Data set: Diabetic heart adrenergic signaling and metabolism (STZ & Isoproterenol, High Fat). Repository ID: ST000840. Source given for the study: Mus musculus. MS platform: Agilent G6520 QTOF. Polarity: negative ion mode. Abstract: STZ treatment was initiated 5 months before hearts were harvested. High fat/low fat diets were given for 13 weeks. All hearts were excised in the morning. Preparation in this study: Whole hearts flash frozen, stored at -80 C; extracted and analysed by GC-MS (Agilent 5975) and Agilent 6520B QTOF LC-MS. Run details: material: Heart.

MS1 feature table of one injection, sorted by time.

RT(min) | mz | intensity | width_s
18.94 | 211.083 | 9.5e2 | 5
18.94 | 364.241 | 9.5e2 | 16
18.94 | 365.238 | 7.3e2 | 15
18.94 | 275.110 | 7.2e2 | 9
18.96 | 345.095 | 1.4e3 | 8
18.96 | 476.338 | 1.3e3 | 13
18.96 | 274.885 | 1.2e3 | 17
18.96 | 321.198 | 1.1e3 | 11
18.96 | 475.300 | 9.6e2 | 20
18.96 | 720.107 | 8.2e2 | 8
18.96 | 297.825 | 7.4e2 | 5
18.97 | 488.291 | 1.5e3 | 15
18.97 | 259.923 | 9.1e2 | 7
18.97 | 444.246 | 8.6e2 | 8
18.97 | 174.063 | 8.5e2 | 5
18.97 | 290.913 | 7.8e2 | 5
18.97 | 347.212 | 7.5e2 | 44
18.97 | 260.923 | 7.0e2 | 21
18.99 | 268.905 | 1.4e3 | 11
18.99 | 274.056 | 1.1e3 | 10
18.99 | 345.090 | 9.3e2 | 18
18.99 | 177.042 | 9.3e2 | 6
18.99 | 294.893 | 9.1e2 | 12
18.99 | 311.909 | 8.9e2 | 14
18.99 | 337.903 | 7.3e2 | 7
19.01 | 366.889 | 1.5e3 | 7
19.01 | 207.020 | 1.2e3 | 4
19.01 | 419.268 | 9.9e2 | 6
19.01 | 370.873 | 9.3e2 | 12
19.01 | 147.030 | 8.5e2 | 6
19.01 | 339.035 | 7.9e2 | 4
19.01 | 505.282 | 7.4e2 | 7
19.04 | 130.995 | 1.1e3 | 6
19.06 | 275.106 | 6.8e2 | 5
19.07 | 696.117 | 1.5e3 | 6
19.07 | 309.104 | 1.2e3 | 18
19.07 | 444.938 | 1.1e3 | 4
19.07 | 365.001 | 1.1e3 | 4
19.07 | 459.310 | 9.0e2 | 9
19.07 | 250.978 | 8.1e2 | 12
